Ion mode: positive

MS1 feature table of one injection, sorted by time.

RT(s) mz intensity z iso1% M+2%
547 321.043 2.2e1 - - -
547 295.082 2.2e1 - - -
548 486.096 8.4e1 - - -
548 489.100 3.9e1 - - -
551 258.241 5.5e1 - - -
551 186.958 3.8e1 - - -
556 154.994 2.5e1 - - -
558 139.990 2.3e1 - - -
560 113.964 5.8e1 1 15 -
562 141.962 4.3e1 1 14 -
565 115.966 2.8e1 - - -
567 141.961 4.6e1 - - -
568 110.018 3.0e1 - - -
570 130.968 4.3e1 - - -
570 316.283 3.3e1 - - -
572 186.961 4.2e1 - - -
574 275.202 4.2e1 - - -
574 333.205 3.7e1 - - -
578 139.993 2.3e1 - - -
580 141.962 4.3e1 - - -
581 186.958 3.5e1 - - -
582 333.204 3.4e1 - - -
583 275.199 3.2e1 - - -
583 293.210 2.1e1 - - -
584 1179.382 5.8e1 2 73 -
584 944.494 2.7e1 - - -
585 953.298 4.2e1 1 49 -
585 1179.133 4.2e1 2 131 -
585 944.100 3.5e1 - - -
585 953.496 3.5e1 - - -
585 1191.874 2.7e1 - - -
586 943.906 3.9e1 - - -
586 1191.116 3.1e1 - - -
586 943.696 3.8e1 1 61 -
586 953.698 3.7e1 - - -
587 186.958 3.7e1 - - -
587 1191.133 3.1e1 2 110 -
587 1183.388 2.1e1 - - -
587 953.102 3.2e1 - - -
587 944.310 2.9e1 - - -
588 1191.370 5.0e1 - - -
591 1191.382 2.6e1 - - -
593 154.989 2.6e1 - - -
595 186.959 3.2e1 - - -
596 113.965 5.9e1 - - -
600 158.962 7.9e1 - - -
600 128.951 3.4e1 - - -
603 100.508 2.3e1 - - -
604 415.211 9.1e1 1 29 -
605 446.258 5.6e1 1 31 -
605 437.195 4.5e1 - - -
606 141.965 5.1e1 - - -
606 186.963 3.0e1 - - -
609 130.970 3.3e1 - - -
610 139.987 2.6e1 - - -
611 191.177 2.1e1 - - -
611 111.981 2.2e1 - - -
612 293.212 2.3e1 - - -
612 1032.528 3.6e1 - - -
612 186.959 3.2e1 - - -
613 158.962 7.8e1 - - -
614 1032.542 3.6e1 - - -
614 128.949 3.3e1 - - -
615 346.294 5.7e1 1 29 -
615 1032.533 3.5e1 1 54 -
616 360.312 7.2e1 - - -
616 297.240 2.5e1 - - -
617 191.180 2.1e1 - - -
618 368.144 5.6e1 - - -
618 733.289 3.8e1 - - -
618 707.323 3.1e1 - - -
618 135.119 2.8e1 - - -
618 633.279 2.3e1 - - -
618 366.147 6.6e1 2 46 -
618 677.374 6.4e1 - - -
618 704.324 6.1e1 2 67 -
618 1375.724 2.9e1 - - -
618 615.303 2.8e1 - - -
619 705.324 8.7e1 2 65 -
619 515.317 5.2e1 - - -
619 243.212 3.3e1 - - -
620 731.296 9.4e1 1 41 -
620 498.312 7.1e1 1 30 -
620 569.240 3.0e1 - - -
620 130.965 2.9e1 - - -
620 571.244 3.0e1 - - -
621 571.236 3.0e1 - - -
622 474.244 2.8e1 - - -
622 404.337 3.7e1 - - -
622 733.283 2.7e1 - - -
623 390.325 2.6e1 - - -
623 701.349 6.2e1 - - -
626 141.965 3.9e1 - - -
628 540.306 9.6e1 1 33 -
628 492.269 9.2e1 - - -
628 335.252 9.1e1 - - -
628 240.098 2.3e1 - - -
628 452.239 5.5e1 - - -
629 521.275 8.7e1 1 33 -
629 130.969 3.2e1 - - -
